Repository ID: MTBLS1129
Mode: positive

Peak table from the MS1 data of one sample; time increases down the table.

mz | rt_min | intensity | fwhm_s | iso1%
141.002 | 0.52 | 1.6e4 | 2 | -
77.039 | 0.52 | 1.4e4 | 2 | -
88.023 | 0.52 | 9.4e3 | 1 | -
280.097 | 0.52 | 6.4e3 | 1 | -
151.035 | 0.52 | 6.2e3 | 1 | -
277.103 | 0.53 | 1.2e4 | 2 | 12
160.133 | 0.53 | 1.0e4 | 3 | 10
236.073 | 0.53 | 9.8e3 | 11 | -
202.038 | 0.53 | 8.3e3 | 2 | -
327.056 | 0.53 | 4.0e3 | 3 | 28
282.047 | 0.54 | 1.3e4 | 1 | -
186.112 | 0.54 | 1.2e4 | 2 | -
266.073 | 0.54 | 1.1e4 | 1 | -
515.145 | 0.54 | 6.5e3 | 2 | 43
434.116 | 0.54 | 5.8e3 | 2 | 38
196.984 | 0.54 | 5.2e3 | 2 | -
112.050 | 0.54 | 2.5e4 | 2 | -
361.185 | 0.54 | 2.1e4 | 2 | 17
113.034 | 0.54 | 1.7e4 | 2 | -
324.058 | 0.54 | 1.2e4 | 2 | -
362.010 | 0.54 | 7.7e3 | 5 | -
371.112 | 0.54 | 6.4e3 | 2 | -
279.092 | 0.54 | 6.1e3 | 1 | -
596.169 | 0.54 | 4.1e3 | 2 | 51
234.028 | 0.55 | 1.0e4 | 3 | -
192.160 | 0.55 | 8.7e3 | 2 | -
188.024 | 0.55 | 3.4e4 | 3 | -
113.964 | 0.55 | 2.1e4 | 220 | 7
237.027 | 0.55 | 1.9e4 | 2 | -
170.013 | 0.55 | 1.7e4 | 3 | -
110.009 | 0.55 | 1.6e4 | 9 | -
226.961 | 0.55 | 1.4e4 | 3 | -
152.002 | 0.55 | 1.4e4 | 2 | -
201.007 | 0.55 | 1.3e4 | 2 | -
110.975 | 0.55 | 1.1e4 | 2 | -
203.040 | 0.55 | 9.4e3 | 3 | -
136.024 | 0.55 | 8.7e3 | 2 | -
139.018 | 0.55 | 8.3e3 | 7 | -
206.033 | 0.55 | 6.8e3 | 3 | -
297.014 | 0.55 | 6.6e3 | 2 | -
393.001 | 0.55 | 5.5e3 | 3 | -
158.505 | 0.55 | 4.4e3 | 3 | -
346.997 | 0.56 | 1.3e4 | 2 | -
278.054 | 0.56 | 1.2e4 | 2 | -
252.988 | 0.56 | 5.3e3 | 3 | -
167.511 | 0.56 | 4.7e3 | 3 | -
154.034 | 0.56 | 4.4e3 | 3 | -
145.048 | 0.56 | 4.2e3 | 2 | -
365.007 | 0.56 | 4.2e3 | 4 | -
441.109 | 0.56 | 3.9e3 | 2 | 19
134.117 | 0.57 | 1.2e4 | 3 | -
271.687 | 0.57 | 4.0e3 | 2 | 37
150.059 | 0.57 | 4.0e4 | 2 | 5
265.023 | 0.57 | 1.7e4 | 4 | -
96.044 | 0.57 | 5.0e3 | 2 | -
330.071 | 0.59 | 4.3e4 | 3 | -
444.009 | 0.59 | 1.6e4 | 3 | 12
300.009 | 0.59 | 5.3e3 | 1 | -
653.121 | 0.59 | 1.8e4 | 2 | 19
233.059 | 0.59 | 1.7e4 | 3 | -
173.522 | 0.59 | 1.3e4 | 3 | 14
308.409 | 0.59 | 1.2e4 | 2 | -
347.039 | 0.59 | 8.8e3 | 2 | -
291.063 | 0.59 | 6.3e3 | 3 | -
691.069 | 0.59 | 5.9e3 | 2 | 35
260.516 | 0.59 | 4.8e3 | 3 | -
675.095 | 0.59 | 4.7e3 | 2 | 33
290.080 | 0.59 | 4.5e3 | 2 | -
654.121 | 0.59 | 3.8e3 | 2 | -
137.319 | 0.60 | 5.6e4 | 3 | -
482.078 | 0.60 | 4.0e4 | 2 | 15
110.034 | 0.60 | 2.8e4 | 3 | -
328.535 | 0.60 | 2.1e4 | 2 | 35
357.036 | 0.60 | 2.0e4 | 2 | 18
205.021 | 0.60 | 1.9e4 | 3 | -
193.003 | 0.60 | 1.8e4 | 3 | -
137.898 | 0.60 | 1.6e4 | 1 | -
272.967 | 0.60 | 1.5e4 | 3 | -
311.030 | 0.60 | 1.0e4 | 2 | -
236.970 | 0.60 | 9.2e3 | 2 | -
156.020 | 0.60 | 7.6e3 | 3 | 14
120.020 | 0.60 | 6.3e3 | 3 | -
320.546 | 0.60 | 5.8e3 | 2 | 38
466.098 | 0.60 | 5.2e3 | 2 | 33
108.513 | 0.60 | 4.5e3 | 3 | -
216.017 | 0.60 | 3.9e3 | 3 | -
374.029 | 0.60 | 1.4e4 | 3 | 15
409.002 | 0.60 | 1.2e4 | 2 | 12
295.064 | 0.60 | 1.1e4 | 3 | -
117.519 | 0.60 | 8.9e3 | 3 | -
670.070 | 0.60 | 4.0e3 | 3 | 27
234.028 | 0.60 | 4.0e3 | 3 | -
126.524 | 0.60 | 3.8e3 | 3 | -
237.989 | 0.61 | 1.6e4 | 3 | -
499.032 | 0.61 | 5.1e3 | 2 | 22
347.029 | 0.62 | 6.9e3 | 3 | -
258.943 | 0.63 | 4.9e3 | 4 | -
213.014 | 0.63 | 4.4e3 | 3 | -
422.026 | 0.63 | 5.9e3 | 4 | -
229.155 | 0.64 | 7.1e3 | 3 | -
